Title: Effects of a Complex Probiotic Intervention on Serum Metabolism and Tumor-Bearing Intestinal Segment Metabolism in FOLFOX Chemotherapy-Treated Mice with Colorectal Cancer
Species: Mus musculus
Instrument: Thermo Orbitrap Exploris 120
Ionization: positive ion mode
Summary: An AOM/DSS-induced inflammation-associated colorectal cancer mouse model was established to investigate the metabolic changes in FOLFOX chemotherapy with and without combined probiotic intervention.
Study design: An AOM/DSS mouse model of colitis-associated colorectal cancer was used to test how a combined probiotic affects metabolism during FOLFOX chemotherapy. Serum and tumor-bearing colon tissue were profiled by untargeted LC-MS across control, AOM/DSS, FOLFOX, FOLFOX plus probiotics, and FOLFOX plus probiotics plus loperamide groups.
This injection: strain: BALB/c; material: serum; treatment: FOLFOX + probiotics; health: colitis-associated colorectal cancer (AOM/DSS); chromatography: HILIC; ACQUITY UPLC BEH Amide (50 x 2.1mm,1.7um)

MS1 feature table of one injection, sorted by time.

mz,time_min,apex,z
330.228,2.25,6.3e5,1
318.210,2.25,2.6e5,-
99.055,2.25,2.0e5,-
804.488,2.25,1.1e5,2
272.186,2.25,9.3e4,-
783.479,2.25,6.9e4,-
512.986,2.25,6.7e4,-
84.064,2.25,4.2e4,-
130.098,2.27,3.8e5,-
160.133,2.27,2.8e5,-
538.387,2.27,2.2e5,-
512.174,2.27,1.8e5,-
357.152,2.27,1.5e5,-
557.012,2.27,1.5e5,3
542.338,2.27,1.1e5,3
525.135,2.27,1.0e5,-
534.156,2.27,1.0e5,-
114.128,2.27,8.7e4,-
199.108,2.27,6.3e4,-
88.112,2.27,5.6e4,-
282.049,2.28,2.5e6,1
266.075,2.28,1.9e6,1
220.137,2.28,1.8e6,1
203.110,2.28,5.7e5,-
97.040,2.28,5.6e5,-
509.160,2.28,4.8e5,1
316.194,2.28,4.1e5,-
81.045,2.28,3.3e5,-
194.037,2.28,2.9e5,-
267.059,2.28,1.4e5,-
134.027,2.28,1.3e5,-
172.097,2.28,1.2e5,-
552.330,2.28,1.1e5,-
571.687,2.28,1.1e5,3
100.076,2.28,8.8e4,-
367.026,2.28,8.0e4,-
826.501,2.28,7.2e4,2
164.082,2.28,6.7e4,-
302.146,2.28,6.3e4,-
116.107,2.28,4.4e4,-
402.285,2.29,5.8e5,1
474.225,2.29,5.5e5,-
152.071,2.29,2.5e5,-
400.270,2.29,2.5e5,-
128.082,2.29,1.9e5,-
586.363,2.29,8.0e4,3
206.118,2.29,7.9e4,-
343.045,2.29,5.2e4,-
602.346,2.29,4.1e4,-
332.243,2.30,1.6e6,-
144.066,2.30,3.4e5,-
150.078,2.30,6.7e4,-
848.514,2.30,4.7e4,2
207.113,2.32,1.5e6,1
190.086,2.32,1.1e6,-
359.229,2.33,6.3e5,1
236.165,2.33,1.3e5,-
285.131,2.33,9.4e4,-
139.915,2.33,7.3e4,-
150.064,2.33,6.2e4,-
155.022,2.33,5.9e4,-
176.038,2.33,4.3e4,-
258.109,2.34,3.9e5,-
70.029,2.34,3.6e5,-
87.092,2.34,2.3e5,-
845.675,2.34,2.1e5,-
478.198,2.34,1.2e5,1
398.254,2.34,5.5e4,-
601.374,2.34,5.2e4,-
600.375,2.34,5.1e4,-
119.064,2.34,4.5e4,-
608.321,2.34,4.5e4,-
160.076,2.35,8.8e5,-
129.102,2.35,5.0e5,-
177.102,2.35,4.1e5,-
169.061,2.35,3.3e5,-
108.048,2.35,1.4e5,-
445.184,2.35,7.4e4,-
216.077,2.35,6.1e4,-
292.949,2.37,2.0e5,-
176.082,2.37,1.8e5,-
250.038,2.37,1.6e5,-
185.129,2.37,1.5e5,-
276.975,2.37,1.3e5,-
254.994,2.37,9.3e4,-
308.924,2.37,9.3e4,-
111.050,2.37,6.1e4,-
133.076,2.37,5.5e4,-
203.093,2.37,5.5e4,-
498.346,2.37,4.5e4,-
96.045,2.37,4.4e4,-
130.098,2.38,5.0e5,-
260.053,2.38,4.3e5,1
258.170,2.38,3.9e5,1
85.076,2.38,2.1e5,-
448.210,2.38,1.9e5,-
146.118,2.38,1.6e5,-
170.129,2.38,1.5e5,-
817.644,2.38,1.3e5,-
112.087,2.38,1.2e5,-
